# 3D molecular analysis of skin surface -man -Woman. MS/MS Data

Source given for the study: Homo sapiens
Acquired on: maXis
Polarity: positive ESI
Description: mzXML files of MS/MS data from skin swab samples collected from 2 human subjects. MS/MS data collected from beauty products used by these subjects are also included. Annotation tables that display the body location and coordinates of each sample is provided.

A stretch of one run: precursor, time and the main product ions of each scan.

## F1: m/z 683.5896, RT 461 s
mz I(rel)
134.9944 11
199.0854 4
218.9230 5
226.9563 10
232.0233 8
257.1369 7
297.2453 7
306.8971 11
322.0583 8
325.2711 100
325.3671 13
326.2799 24
327.2389 10
327.2749 11
328.8932 6
345.0289 13
381.2868 7
381.9243 10
386.2255 10
390.9126 7
411.9196 9
428.2075 10
443.2718 8
448.8737 8
469.0352 6
495.5086 5
496.1998 6
527.1948 7
566.8952 11
597.3243 10
636.9828 10
672.7965 7

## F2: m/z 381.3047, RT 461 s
mz I(rel)
129.0457 76
175.9520 72
243.9352 81
255.0575 81
289.2009 67
293.8382 19
348.3038 59
362.3043 24
372.7983 22
376.1405 59
376.2524 43
379.2302 52
379.2896 100
379.4395 26

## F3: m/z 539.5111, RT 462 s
mz I(rel)
226.9532 16
265.9570 10
268.2659 10
270.9777 20
281.2461 100
281.8211 5
282.2439 34
282.2722 7
328.2114 8
339.2651 11
343.2091 10
359.1826 15
360.0278 8
420.8810 15
421.2607 15
425.3135 13
431.8466 8
471.3433 8
480.5111 18
492.8677 6
498.4805 15
507.6561 12
537.3350 10
537.4135 6

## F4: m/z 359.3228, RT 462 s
mz I(rel)
127.1494 27
131.0106 23
158.0160 20
160.1845 6
223.0165 28
223.1503 6
226.9502 21
249.2690 22
267.2694 29
267.2956 23
268.2692 15
289.1298 25
300.1614 16
341.3016 100
342.3360 33
343.3049 20
344.7701 16
357.2318 31

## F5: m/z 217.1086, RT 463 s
mz I(rel)
177.8947 42
179.0617 32
187.1169 100
196.1233 92
205.9320 98

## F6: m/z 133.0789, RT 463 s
mz I(rel)
106.0804 8
113.9625 6
115.9637 6
118.0509 12
119.0525 5
120.0773 7
131.0574 5
133.0750 100

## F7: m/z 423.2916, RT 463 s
mz I(rel)
78.1096 28
129.0864 39
131.0038 20
171.1394 32
216.9255 35
283.7988 19
288.9235 30
307.1690 30
324.3298 29
325.3268 28
336.1316 33
339.2029 38
339.2799 25
339.3495 34
353.2828 17
378.9630 41
381.0537 32
381.3062 41
407.3291 23
419.3639 20
420.1384 16
420.2730 44
421.0770 19
421.1668 26
421.2262 65
421.6988 20
423.2875 100

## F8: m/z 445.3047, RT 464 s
mz I(rel)
173.0606 34
230.0452 39
239.8873 41
242.9387 61
303.0608 6
319.2542 32
331.0618 36
334.0808 17
381.2984 36
400.9132 27
405.2035 57
409.2993 36
439.1340 37
442.2878 11
443.1963 9
443.2734 42
443.3094 40
443.3414 49
445.3011 100

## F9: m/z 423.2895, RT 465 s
mz I(rel)
130.9971 48
163.0075 68
171.0328 63
187.0027 43
218.1024 39
253.0786 41
253.9720 38
255.2389 44
256.2380 16
324.3299 52
353.2568 65
353.3017 75
380.4016 62
381.2869 37
399.1662 37
405.1917 32
421.3141 58
423.2845 100

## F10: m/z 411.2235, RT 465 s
mz I(rel)
133.0823 27
137.8437 19
142.9376 52
144.9414 36
164.1068 36
221.1709 43
222.1736 26
226.2584 22
236.1576 21
245.0648 28
250.1725 100
251.1821 29
253.1704 21
266.1673 25
267.1745 47
267.2762 28
278.2153 20
287.1002 24
349.7910 23
353.3652 31
362.3045 21
363.3127 26
365.8848 24
373.0829 31
375.2036 25
389.1953 29
393.2057 17
408.4907 22
409.1747 21
409.3397 27
409.4122 18

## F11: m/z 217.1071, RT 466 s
mz I(rel)
131.0039 11
172.1170 10
198.0704 7
204.1371 9
207.0014 11
217.1037 100

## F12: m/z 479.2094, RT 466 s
mz I(rel)
339.1481 9
341.1555 10
343.2167 13
358.2294 15
395.9526 13
406.2498 11
411.2155 100
411.2784 4
411.4680 8
412.2177 22
413.2091 9
431.7890 5
447.9594 10
477.2457 13
477.3152 7

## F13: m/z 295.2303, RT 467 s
mz I(rel)
90.9775 25
158.9627 28
160.1325 100
161.1355 33
251.1545 31
253.1704 25
255.8910 33
256.2317 23
257.2360 27
274.2172 20
276.0754 25
276.1482 12
293.2430 69

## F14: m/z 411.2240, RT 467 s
mz I(rel)
140.9590 55
142.9397 100
144.9295 49
218.0907 44
221.1755 45
222.1804 57
229.0144 52
237.1647 49
247.0187 46
248.1552 67
250.1768 95
251.1785 78
252.1868 55
266.1714 56
267.1690 42
295.2010 57
301.1553 67
329.2037 53
354.2935 42
355.2305 43
376.8049 37
384.7918 24
406.3019 55
406.9399 22
407.2994 56
408.3339 30
409.1852 62

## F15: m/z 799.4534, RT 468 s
mz I(rel)
142.9385 43
158.9680 29
178.9952 40
184.8836 34
208.1740 30
332.2542 24
383.1854 15
384.9128 27
411.2156 100
412.2127 64
413.2096 22
425.2892 19
429.2294 18
433.3860 31
438.7466 17
450.2323 26
457.8555 28
471.2314 21
530.0039 20
548.4203 32
621.8575 20
642.7511 30
660.0989 27
663.1647 24
683.5228 9
709.0654 24
735.3896 30
735.5242 46
736.5248 29
741.1365 18
755.0249 22
757.9638 18
760.1786 17
784.4476 10
795.5433 20
796.5370 27

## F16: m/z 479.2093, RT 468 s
mz I(rel)
221.1811 18
239.1514 18
247.2095 15
251.1703 18
309.2687 18
329.2145 7
351.7065 22
353.3092 10
358.1316 11
364.8998 14
365.2800 11
368.1645 6
371.1561 14
373.1867 12
374.2407 6
380.3939 13
382.2084 10
385.1002 7
390.9088 24
410.8468 12
411.2151 100
412.2215 29
413.2015 14
438.3257 13
455.9459 21
475.0965 12
476.2335 5
477.1675 12

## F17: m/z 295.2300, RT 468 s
mz I(rel)
115.0976 11
158.9644 22
160.1329 28
184.8918 8
212.0736 9
226.9482 31
237.0605 10
257.2621 13
292.7038 6
293.1465 10
293.2445 38
293.6918 6
295.2260 100

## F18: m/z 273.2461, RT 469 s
mz I(rel)
135.9533 100
202.0500 12
231.1120 100
271.1156 76
271.1483 34

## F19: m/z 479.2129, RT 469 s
mz I(rel)
243.1188 21
283.1792 28
292.1967 21
307.0123 15
361.1163 19
369.8386 3
380.4012 26
380.7899 12
381.3608 16
381.6562 6
407.3053 24
411.2124 100
412.2184 17
441.2467 25
441.2916 22
452.2401 20
455.9629 31
476.3464 17
477.4153 10

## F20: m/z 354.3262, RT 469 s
mz I(rel)
101.0387 20
103.0609 30
117.0657 19
167.1414 21
200.9795 17
214.1185 24
239.1484 24
247.2032 6
287.2351 21
288.9170 15
295.2176 19
295.2831 35
296.2515 17
298.1312 25
298.1622 10
313.2946 40
322.2549 25
331.3028 100
332.3062 19
349.3112 18

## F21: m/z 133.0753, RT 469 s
mz I(rel)
103.9476 2
105.0521 5
107.0562 3
107.0748 5
113.9647 3
115.9617 3
117.0555 5
118.0538 5
118.9679 3
119.0700 5
121.0847 4
126.9567 4
131.0518 5
133.0749 100

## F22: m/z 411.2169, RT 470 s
mz I(rel)
142.9386 5
230.9427 5
250.1844 5
251.1673 2
335.2607 2
344.0543 3
344.9151 5
355.6621 2
369.1924 4
373.1985 5
393.1823 5
409.2595 5
411.2166 100

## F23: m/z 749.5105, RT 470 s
mz I(rel)
142.9386 11
184.8838 22
187.7764 19
257.1372 15
289.1015 3
292.9729 30
325.2554 5
365.2536 26
411.2197 37
412.1992 23
467.2361 29
474.9358 23
538.3049 31
547.1819 17
548.1924 10
573.3048 26
618.2015 21
637.9480 22
644.4072 10
650.9345 25
672.5186 15
683.0395 25
685.1733 21
704.0624 22
705.7053 7
707.6148 7
731.2033 22
746.5855 24
747.0749 22
747.4230 8
747.5338 23
749.5007 100

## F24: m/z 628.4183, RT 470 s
mz I(rel)
184.9027 85
227.1334 57
290.1563 63
301.2143 52
301.2419 57
329.1859 83
335.1040 72
351.2032 55
375.2116 80
408.3061 63
427.3025 55
489.8956 53
524.1934 62
545.7818 55
557.3757 53
562.9327 90
588.3718 100
601.1583 68
602.0173 70
625.5551 63
626.4413 55
626.5118 53

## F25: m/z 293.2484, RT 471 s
mz I(rel)
117.0507 32
140.1075 34
149.0208 34
160.0941 27
160.1327 73
161.1365 36
162.0639 24
250.1812 26
251.1358 41
273.2133 18
274.2240 18
293.2463 100

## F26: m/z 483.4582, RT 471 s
mz I(rel)
128.9645 40
169.0454 38
189.8928 47
203.0895 47
208.8896 43
228.2353 30
270.2940 48
296.8650 48
341.2476 54
369.1886 25
372.8988 33
380.3907 100
381.3999 41
402.2495 39
405.1800 35
413.2058 36
423.8422 30
433.8227 30
436.2746 36
442.8366 20
443.1549 12
443.5110 13
481.1925 28
481.2677 70
481.3028 39
481.3827 28
481.5155 38

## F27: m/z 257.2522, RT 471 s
mz I(rel)
101.0577 54
103.0706 43
111.0752 56
115.0699 45
117.0890 57
121.1001 65
125.0915 53
131.1247 60
139.1130 65
143.1052 34
149.1326 47
159.1313 35
167.1363 39
179.1951 48
188.1693 30
189.9970 49
195.1789 36
195.1995 17
207.1247 62
219.2132 100
229.1983 62
233.8365 8
234.9057 37
240.1281 29
255.1839 56

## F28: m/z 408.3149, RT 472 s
mz I(rel)
133.0847 12
142.9386 17
152.0628 11
157.0148 16
165.0694 12
165.1077 13
192.1369 18
206.1093 14
206.1522 11
220.1653 24
221.1749 75
221.2138 9
221.8950 6
222.1204 12
222.1874 18
236.1612 40
236.1914 11
237.1668 24
238.1741 10
248.1617 13
250.1783 100
251.1799 15
252.7339 7
266.1713 46
293.1705 15
294.1679 27
295.1704 13
309.2689 7
350.1859 13
351.2479 16
362.3050 26
363.2978 10
397.3003 4
402.9801 6
406.2140 14
406.3508 13

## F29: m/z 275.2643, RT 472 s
mz I(rel)
83.0644 27
195.1689 29
236.0508 22
257.2436 100
258.2552 40
273.0884 32
273.2890 16

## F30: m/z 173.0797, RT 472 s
mz I(rel)
91.0535 24
94.9876 17
98.9574 10
134.0783 15
160.9967 18
171.0615 15
171.0901 13
173.0774 100
